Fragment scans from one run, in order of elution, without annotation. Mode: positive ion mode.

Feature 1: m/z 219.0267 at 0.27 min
m/e,rel. int.
62.982,4
80.948,5
82.945,100
85.029,3
86.993,2
87.977,3
90.977,27
98.975,4
116.986,2
134.997,3
159.051,17
160.034,2
162.051,3
177.061,21
203.041,3

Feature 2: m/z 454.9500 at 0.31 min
m/e,rel. int.
80.948,44
82.945,2
96.922,6
150.841,1
162.050,3
162.988,2
164.930,3
177.897,1
204.165,2
271.202,1
302.827,2
381.026,2
396.991,100
397.994,8
408.986,6
418.982,27
454.949,3

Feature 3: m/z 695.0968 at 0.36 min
m/e,rel. int.
50.921,5
63.939,6
105.949,7
199.891,8
201.122,6
204.025,15
207.264,7
216.040,8
247.085,7
269.049,28
287.059,13
315.081,9
337.062,70
359.044,100
403.008,15
564.694,8
628.462,8
663.968,7

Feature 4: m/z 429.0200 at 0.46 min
m/e,rel. int.
56.965,5
78.054,2
173.174,3
199.075,7
225.054,22
243.066,34
249.041,4
251.736,3
261.077,11
269.045,16
271.260,3
287.055,62
288.107,3
305.066,24
331.045,100
332.047,5
332.357,3
349.057,5

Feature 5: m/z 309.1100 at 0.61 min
m/e,rel. int.
100.021,100
120.081,5
132.082,5
166.087,8
203.049,52
287.943,5
292.116,17

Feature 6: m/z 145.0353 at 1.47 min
m/e,rel. int.
78.997,1
84.960,25
97.008,10
102.970,4
116.997,1
118.065,17
120.981,2
122.019,100
145.035,2

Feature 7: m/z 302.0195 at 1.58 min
m/e,rel. int.
70.065,23
72.937,6
93.022,5
112.099,100
173.049,6
302.020,10

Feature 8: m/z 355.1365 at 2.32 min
m/e,rel. int.
56.941,5
56.948,5
78.940,6
88.124,5
108.915,6
190.123,38
307.790,8
311.688,7
328.697,7
355.137,100

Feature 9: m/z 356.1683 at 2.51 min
m/e,rel. int.
69.942,2
75.894,2
87.095,2
114.885,3
143.074,2
199.097,3
288.832,3
340.049,3
356.170,100

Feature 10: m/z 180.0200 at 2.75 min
m/e,rel. int.
56.965,100
64.950,3
79.054,5
90.880,4
97.991,46
105.033,28
116.002,54
116.972,16
117.057,4
123.044,4
134.012,47
137.121,4
139.018,5
155.975,5
180.021,19

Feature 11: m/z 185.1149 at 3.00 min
m/e,rel. int.
52.978,2
84.960,54
92.087,2
102.970,9
116.024,2
120.981,3
143.996,7
151.997,2
162.008,11
185.115,100

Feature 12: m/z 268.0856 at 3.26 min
m/e,rel. int.
82.046,5
127.852,5
162.113,5
209.048,7
227.059,48
245.069,100
263.079,46

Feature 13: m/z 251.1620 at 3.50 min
m/e,rel. int.
59.079,6
175.042,7
229.074,13
251.161,100

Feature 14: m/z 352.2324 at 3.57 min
m/e,rel. int.
79.001,2
136.928,2
168.845,2
192.138,2
212.050,2
248.740,2
249.194,38
292.199,98
293.203,8
352.232,100

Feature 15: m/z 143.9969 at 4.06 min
m/e,rel. int.
56.965,5
60.958,6
70.013,1
78.997,2
79.018,15
84.960,100
87.987,1
88.023,9
97.008,15
97.991,1
102.013,2
102.091,2
102.970,24
105.943,1
117.070,3
120.024,41
120.981,12
121.966,5
122.019,76
134.012,2

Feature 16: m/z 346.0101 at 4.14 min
m/e,rel. int.
53.995,5
70.065,17
90.948,8
91.911,8
112.100,100
151.117,8
302.018,28
338.985,8
343.003,8

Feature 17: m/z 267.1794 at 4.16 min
m/e,rel. int.
83.022,17
207.147,27
208.150,1
223.133,1
225.113,2
267.179,100

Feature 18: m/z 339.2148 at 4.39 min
m/e,rel. int.
50.079,5
52.952,6
85.028,11
91.912,9
195.046,7
339.214,100

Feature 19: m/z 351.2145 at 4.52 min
m/e,rel. int.
69.895,6
113.920,6
236.158,8
240.239,7
269.107,14
287.117,89
305.127,88
351.214,100

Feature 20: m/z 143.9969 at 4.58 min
m/e,rel. int.
56.965,7
60.958,6
62.929,4
70.013,2
78.997,2
79.018,32
84.960,100
88.023,21
97.007,16
97.028,2
102.970,22
104.009,2
120.024,33
120.965,2
120.981,14
121.966,41
122.019,83
125.934,2
134.012,2

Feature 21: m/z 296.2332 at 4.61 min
m/e,rel. int.
67.051,2
84.960,5
114.066,100
129.091,2
152.022,2
158.927,3
204.933,4
222.944,3
232.928,30
250.938,17
296.232,37

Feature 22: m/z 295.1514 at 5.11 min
m/e,rel. int.
53.897,4
69.070,5
70.920,4
74.107,4
91.913,7
99.080,4
106.090,5
277.215,11
295.151,100

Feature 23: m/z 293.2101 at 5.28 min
m/e,rel. int.
114.936,5
132.065,68
160.061,100
289.131,6
293.211,30

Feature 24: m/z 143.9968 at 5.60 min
m/e,rel. int.
56.965,15
60.958,7
62.929,9
70.013,11
79.018,100
80.016,1
81.886,1
84.960,51
88.023,67
97.002,1
97.008,8
97.028,2
102.970,13
103.054,3
103.955,2
120.024,10
120.965,6
120.981,7
121.966,46
122.019,35
134.012,2

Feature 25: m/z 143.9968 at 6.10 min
m/e,rel. int.
56.965,10
60.958,4
62.929,8
70.013,9
79.018,100
81.014,1
84.960,40
85.018,2
88.023,60
97.007,2
97.028,3
102.970,10
103.955,3
120.024,9
120.965,7
120.981,3
121.966,48
122.019,28

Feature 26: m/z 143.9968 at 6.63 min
m/e,rel. int.
55.055,2
56.965,16
60.958,5
62.929,17
70.013,8
79.018,90
84.960,37
88.023,63
97.028,3
102.970,4
103.955,5
109.048,2
120.024,5
120.965,12
121.966,100
122.019,21

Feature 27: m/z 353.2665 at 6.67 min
m/e,rel. int.
53.713,3
60.622,3
63.840,3
73.687,3
75.564,3
80.948,4
81.690,3
105.546,3
165.322,4
230.141,14
353.266,100

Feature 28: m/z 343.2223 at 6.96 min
m/e,rel. int.
82.905,5
112.100,44
302.020,23
343.222,100

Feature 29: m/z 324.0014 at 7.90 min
m/e,rel. int.
63.025,5
105.042,7
158.959,7
181.951,11
195.965,7
196.998,11
198.954,24
212.971,9
239.009,11
264.988,100
274.942,6
283.000,6
324.002,24

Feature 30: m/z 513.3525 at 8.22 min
m/e,rel. int.
52.013,4
101.990,6
266.153,7
363.076,6
513.353,100

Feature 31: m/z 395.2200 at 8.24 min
m/e,rel. int.
116.972,34
116.984,25
131.000,17
140.000,6
140.984,5
143.000,6
145.016,20
153.021,5
156.979,17
157.016,10
158.995,39
159.031,5
167.036,9
169.052,7
170.995,7
173.011,65
174.990,89
177.005,45
181.052,19
185.011,21
187.026,19
189.006,72
191.021,9
195.068,9
199.026,14
203.021,21
209.083,18
217.038,5
313.167,36
330.180,23
331.178,100
332.180,7
348.193,8
349.190,57
367.202,9
392.156,5

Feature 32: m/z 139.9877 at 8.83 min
m/e,rel. int.
56.943,2
57.935,18
72.937,8
74.097,66
83.086,3
84.081,2
90.948,3
98.071,3
98.961,7
113.964,5
114.089,6
116.972,100
121.076,2
122.071,2
131.974,3
139.988,5

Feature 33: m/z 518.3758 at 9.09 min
m/e,rel. int.
134.926,7
249.067,11
300.743,7
305.129,41
361.193,100
417.259,55
473.319,49

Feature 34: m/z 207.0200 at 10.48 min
m/e,rel. int.
115.964,100
116.972,4
133.975,35
138.980,1
156.991,4
165.991,7
184.001,13

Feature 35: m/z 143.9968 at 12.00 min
m/e,rel. int.
56.965,9
60.958,7
61.928,4
62.929,11
70.013,8
71.952,1
79.018,47
84.960,100
88.023,36
90.020,1
97.008,7
97.028,3
102.970,25
103.956,6
116.002,2
116.972,4
118.967,3
119.968,2
120.023,9
120.965,15
120.981,11
121.966,54
122.019,33
134.012,3

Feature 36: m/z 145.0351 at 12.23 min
m/e,rel. int.
62.929,10
84.960,19
97.008,9
102.970,5
103.955,4
104.009,2
120.981,2
121.966,46
122.019,100
126.955,2
145.035,2

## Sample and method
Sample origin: Homo sapiens
Acquired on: Q Exactive
Sample: time: Visit1; method: C18 positive mode Q Exactive; sampling clock time: 5:20; extract: methanol-water (4:1); clinical group: sleep deprivation; material: blood plasma
Data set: ONR Primary - Human-Plasma
Repository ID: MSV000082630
